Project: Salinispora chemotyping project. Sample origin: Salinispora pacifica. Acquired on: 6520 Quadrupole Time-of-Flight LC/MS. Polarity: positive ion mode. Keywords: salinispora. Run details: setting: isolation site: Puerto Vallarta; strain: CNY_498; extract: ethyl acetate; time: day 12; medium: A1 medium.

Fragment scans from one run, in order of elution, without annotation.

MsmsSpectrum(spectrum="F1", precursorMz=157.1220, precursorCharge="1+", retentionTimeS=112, peaks=[
    (115.0704, 43),
    (116.0800, 91),
    (139.1120, 216),
    (157.1205, 999)
])

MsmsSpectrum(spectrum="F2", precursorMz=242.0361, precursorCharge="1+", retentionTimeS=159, peaks=[
    (123.9902, 42),
    (131.0783, 69),
    (151.0525, 313),
    (166.8516, 33),
    (174.2241, 29),
    (185.0140, 384),
    (187.0284, 322),
    (197.9603, 29),
    (207.0644, 68),
    (214.9102, 124),
    (214.9923, 240),
    (215.0268, 999),
    (215.1194, 29),
    (215.2623, 69)
])

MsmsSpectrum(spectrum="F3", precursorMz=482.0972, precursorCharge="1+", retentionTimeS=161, peaks=[
    (146.1362, 14),
    (158.0248, 8),
    (179.0288, 54),
    (181.0466, 113),
    (181.0786, 10),
    (201.8073, 9),
    (217.0222, 77),
    (239.0460, 70),
    (241.0592, 46),
    (299.7664, 8),
    (372.9454, 8),
    (422.0747, 182),
    (422.6544, 8),
    (472.4194, 17),
    (479.2643, 41),
    (479.4793, 32),
    (482.0976, 999)
])

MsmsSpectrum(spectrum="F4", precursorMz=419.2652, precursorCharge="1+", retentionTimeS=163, peaks=[
    (114.0999, 145),
    (142.0987, 999),
    (142.1349, 52),
    (143.8777, 26),
    (145.0615, 56),
    (215.1399, 114),
    (260.1618, 117),
    (261.1609, 121),
    (278.1697, 95),
    (279.1733, 86),
    (328.2307, 90),
    (343.2096, 31),
    (356.2310, 242),
    (374.2379, 57),
    (401.2430, 46),
    (402.2546, 33),
    (419.2645, 326)
])

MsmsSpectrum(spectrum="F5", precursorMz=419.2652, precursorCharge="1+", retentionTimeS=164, peaks=[
    (114.1008, 220),
    (117.0703, 117),
    (141.0689, 32),
    (142.0958, 999),
    (159.0800, 64),
    (159.0939, 37),
    (164.1176, 39),
    (260.1482, 39),
    (283.1407, 32),
    (310.2309, 135),
    (310.2717, 21),
    (339.2224, 35),
    (339.2425, 21),
    (356.2309, 106)
])

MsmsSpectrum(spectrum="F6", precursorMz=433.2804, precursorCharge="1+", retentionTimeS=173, peaks=[
    (156.1130, 271),
    (156.1699, 9),
    (278.1704, 115),
    (278.3075, 10),
    (433.2810, 999)
])

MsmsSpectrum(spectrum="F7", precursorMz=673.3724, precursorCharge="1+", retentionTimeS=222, peaks=[
    (110.9204, 21),
    (192.8192, 34),
    (207.0957, 347),
    (283.1524, 76),
    (359.2013, 366),
    (399.6968, 26),
    (533.0044, 34),
    (596.1724, 76),
    (663.6924, 21),
    (671.6495, 89),
    (673.3732, 999)
])

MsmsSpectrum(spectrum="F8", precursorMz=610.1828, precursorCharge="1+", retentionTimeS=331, peaks=[
    (200.0662, 10),
    (234.7564, 17),
    (281.0475, 166),
    (284.6944, 10),
    (314.3876, 11),
    (353.1105, 14),
    (354.2754, 33),
    (355.0677, 200),
    (355.1732, 46),
    (355.2115, 10),
    (355.2458, 35),
    (355.3766, 29),
    (356.0656, 66),
    (370.0815, 11),
    (371.0997, 80),
    (400.9763, 73),
    (416.9437, 13),
    (418.9925, 11),
    (489.0522, 66),
    (489.0971, 13),
    (500.2102, 12),
    (606.4280, 12),
    (607.7667, 22),
    (610.1826, 999)
])

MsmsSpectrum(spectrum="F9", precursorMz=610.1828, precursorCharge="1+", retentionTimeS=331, peaks=[
    (221.0864, 143),
    (267.9965, 62),
    (281.0479, 57),
    (326.8997, 51),
    (353.7680, 32),
    (354.3081, 26),
    (355.0684, 999),
    (355.1211, 72),
    (355.1745, 29),
    (355.2495, 24),
    (356.0694, 262),
    (371.8374, 80),
    (400.9781, 71),
    (415.0346, 108),
    (489.0509, 67),
    (503.1804, 161),
    (503.2265, 28),
    (577.1266, 199),
    (577.1951, 24),
    (606.5145, 34),
    (610.1836, 450)
])

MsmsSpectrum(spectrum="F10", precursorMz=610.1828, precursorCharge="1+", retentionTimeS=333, peaks=[
    (127.8358, 29),
    (221.0841, 82),
    (355.0709, 185),
    (355.1404, 32),
    (356.0683, 207),
    (356.1116, 27),
    (356.1674, 10),
    (357.2943, 11),
    (386.7252, 17),
    (489.0432, 55),
    (524.4910, 15),
    (574.0710, 15),
    (594.6526, 27),
    (606.0439, 44),
    (606.1823, 12),
    (606.4366, 13),
    (607.0692, 13),
    (607.4573, 13),
    (610.1826, 999)
])
